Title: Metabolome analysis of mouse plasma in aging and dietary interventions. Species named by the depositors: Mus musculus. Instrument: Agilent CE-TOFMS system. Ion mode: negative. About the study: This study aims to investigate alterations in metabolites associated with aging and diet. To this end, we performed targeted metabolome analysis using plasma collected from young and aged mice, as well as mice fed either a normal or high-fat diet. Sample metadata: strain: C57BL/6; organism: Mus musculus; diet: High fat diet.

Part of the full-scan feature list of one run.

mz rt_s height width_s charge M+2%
58.700 237 4.1e3 9 - -
58.771 237 4.3e3 8 - -
61.094 237 3.0e3 10 - -
123.989 237 1.9e3 5 - -
118.895 237 1.6e3 5 - -
121.580 237 1.5e3 6 - -
61.609 237 1.5e3 5 - -
58.633 239 3.8e3 5 - -
118.818 239 1.6e3 9 - -
60.473 240 4.0e3 5 - -
118.863 240 1.8e3 5 - -
60.184 241 6.4e3 6 - -
60.260 241 5.7e3 9 - -
120.357 241 4.8e3 6 - -
58.891 241 4.0e3 5 - -
92.654 241 1.5e3 7 - -
92.190 241 4.8e3 5 - -
61.208 241 2.3e3 5 - -
123.993 241 2.0e3 41 - -
118.350 241 2.0e3 4 - -
121.617 241 1.5e3 7 - -
58.749 242 4.1e3 5 - -
120.926 242 2.4e3 5 - -
61.600 242 1.6e3 5 - -
73.030 243 1.4e3 102 - -
92.224 244 4.1e3 9 - -
61.513 244 1.8e3 13 - -
92.162 245 5.7e3 5 - -
118.933 245 1.7e3 5 - -
92.133 245 1.0e4 5 1 -
92.430 245 2.5e3 5 - -
58.919 246 3.9e3 3 - -
121.476 246 1.8e3 5 - -
61.856 246 1.4e3 7 - -
122.031 247 2.7e3 7 - -
77.022 247 1.9e3 5 - -
120.664 247 3.0e3 6 - -
60.813 248 2.7e3 6 - -
194.983 248 2.7e3 18 - -
121.323 249 2.0e3 5 - -
118.748 249 1.7e3 7 - -
120.843 250 2.7e3 5 - -
60.129 251 8.4e3 10 - -
92.162 251 5.5e3 3 - -
92.191 251 4.9e3 5 - -
60.491 251 4.1e3 6 - -
60.572 251 3.7e3 6 - -
92.554 251 1.8e3 6 - -
120.510 251 3.8e3 5 - -
120.868 251 2.5e3 7 - -
59.891 252 8.0e3 3 - -
61.094 252 2.9e3 3 - -
118.432 252 1.9e3 9 - -
60.963 253 2.3e3 7 - -
118.932 253 1.7e3 9 - -
62.094 253 1.4e3 5 - -
60.790 254 2.8e3 6 - -
121.508 254 1.8e3 7 - -
61.646 254 1.6e3 5 - -
66.000 254 1.5e3 6 - -
60.166 255 6.8e3 14 - -
60.184 255 6.6e3 9 - -
60.882 255 2.7e3 5 - -
94.995 255 1.4e3 10 - -
58.597 255 3.4e3 5 - -
121.848 255 1.4e3 7 - -
121.143 256 2.7e3 6 - -
118.545 256 1.8e3 4 - -
61.217 257 2.3e3 6 - -
91.033 257 1.8e3 6 - -
120.332 258 4.6e3 6 - -
58.847 258 4.0e3 8 - -
120.907 258 2.4e3 7 - -
59.769 259 1.0e4 6 - -
294.982 259 2.2e3 247 - -
60.958 259 2.3e3 5 - -
61.317 259 2.0e3 5 - -
121.753 259 1.5e3 5 - -
92.392 261 2.8e3 11 - -
118.464 261 1.9e3 5 - -
72.995 261 1.4e3 13 - -
60.148 261 6.9e3 3 - -
92.509 261 2.0e3 5 - -
58.754 262 4.1e3 6 - -
92.246 263 3.8e3 5 - -
92.313 263 3.3e3 7 - -
66.000 263 1.5e3 19 - -
59.859 264 8.7e3 4 - -
106.025 264 2.2e3 20 - -
94.991 264 1.7e3 17 - -
120.204 265 6.5e3 5 - -
91.037 266 2.1e3 8 - -
77.023 266 1.5e3 7 - -
61.090 266 2.9e3 4 - -
123.989 266 2.0e3 11 - -
89.025 266 1.5e3 25 - -
60.899 267 2.4e3 7 - -
60.184 268 6.5e3 10 - -
118.299 268 1.9e3 9 - -
120.958 269 2.3e3 7 - -
58.580 270 3.5e3 7 - -
194.988 270 2.6e3 23 - -
92.308 272 3.2e3 5 - -
120.517 272 3.8e3 11 - -
121.368 272 1.8e3 5 - -
121.176 274 2.3e3 5 - -
61.308 274 2.1e3 7 - -
120.173 274 6.9e3 6 - -
118.964 274 1.7e3 9 - -
58.869 275 4.1e3 6 - -
121.143 275 2.5e3 5 - -
118.679 275 1.7e3 6 - -
60.229 276 5.8e3 4 - -
58.847 276 4.0e3 5 - -
61.090 276 3.2e3 7 - -
61.701 276 1.5e3 5 - -
194.984 278 3.1e3 16 - -
120.370 278 4.6e3 11 - -
92.542 278 1.8e3 8 - -
61.094 279 3.2e3 5 - -
92.403 280 2.6e3 4 - -
92.492 280 2.1e3 11 - -
92.291 280 3.4e3 5 - -
118.286 281 2.0e3 7 - -
94.991 281 1.7e3 21 - -
58.793 282 4.1e3 5 - -
123.989 282 2.3e3 6 - -
118.463 284 1.9e3 4 - -
92.162 284 5.5e3 7 - -
134.044 285 2.7e3 126 - -
61.678 285 1.4e3 5 - -
118.933 288 1.8e3 6 - -
61.600 288 1.6e3 5 - -
92.133 288 1.1e4 10 - -
60.130 288 8.4e3 5 - -
60.202 288 6.3e3 7 - -
60.826 288 2.7e3 11 - -
61.286 289 2.0e3 5 - -
59.779 290 1.0e4 5 - -
58.967 290 4.3e3 6 - -
58.749 290 4.1e3 5 - -
58.896 290 4.0e3 3 - -
118.641 290 1.7e3 7 - -
61.646 290 1.5e3 7 - -
58.941 291 4.7e3 5 - -
121.522 291 1.7e3 4 - -
60.396 292 4.6e3 8 - -
61.815 292 1.6e3 6 - -
61.345 292 2.0e3 5 - -
77.022 292 1.8e3 11 - -
118.705 292 1.6e3 9 - -
60.184 293 6.6e3 31 - -
92.363 293 2.9e3 11 - -
92.147 294 1.0e4 11 - -
120.529 294 3.7e3 5 - -
120.997 294 2.3e3 8 - -
72.993 294 1.6e3 13 - -
58.816 295 4.1e3 9 - -
92.397 295 2.6e3 6 - -
194.983 295 2.5e3 3 - -
61.655 296 1.6e3 7 - -
58.937 297 4.4e3 6 - -
123.993 297 1.9e3 11 - -
106.021 298 1.9e3 7 - -
121.779 298 1.4e3 7 - -
58.856 299 4.0e3 6 - -
61.774 299 1.5e3 5 - -
61.190 300 2.3e3 5 - -
119.936 300 6.9e3 6 - -
58.678 300 3.8e3 3 - -
118.035 300 1.8e3 3 - -
58.776 301 4.1e3 5 - -
58.598 301 3.7e3 6 - -
106.025 301 2.0e3 26 - -
118.299 301 1.9e3 8 - -
61.838 301 1.5e3 5 - -
92.133 302 1.0e4 13 - -
59.922 302 7.8e3 4 - -
92.162 302 5.9e3 7 - -
94.016 302 4.2e3 13 - -
61.163 304 2.4e3 7 - -
118.812 304 1.5e3 5 - -
120.638 304 3.2e3 7 - -
120.894 304 2.6e3 5 - -
121.368 304 1.9e3 7 - -
121.798 304 1.4e3 5 - -
60.116 305 8.8e3 9 - -
120.753 305 2.9e3 7 - -
61.564 305 1.6e3 7 - -
62.066 305 1.4e3 15 - -
121.329 306 2.1e3 3 - -
92.146 307 1.0e4 4 - -
60.188 308 6.5e3 6 - -
61.126 308 2.5e3 7 - -
61.327 308 2.0e3 9 - -
118.306 308 2.0e3 5 - -
123.989 308 2.0e3 17 - -
61.441 308 1.9e3 6 - -
118.843 308 1.6e3 7 - -
62.024 311 2.3e3 10 - -
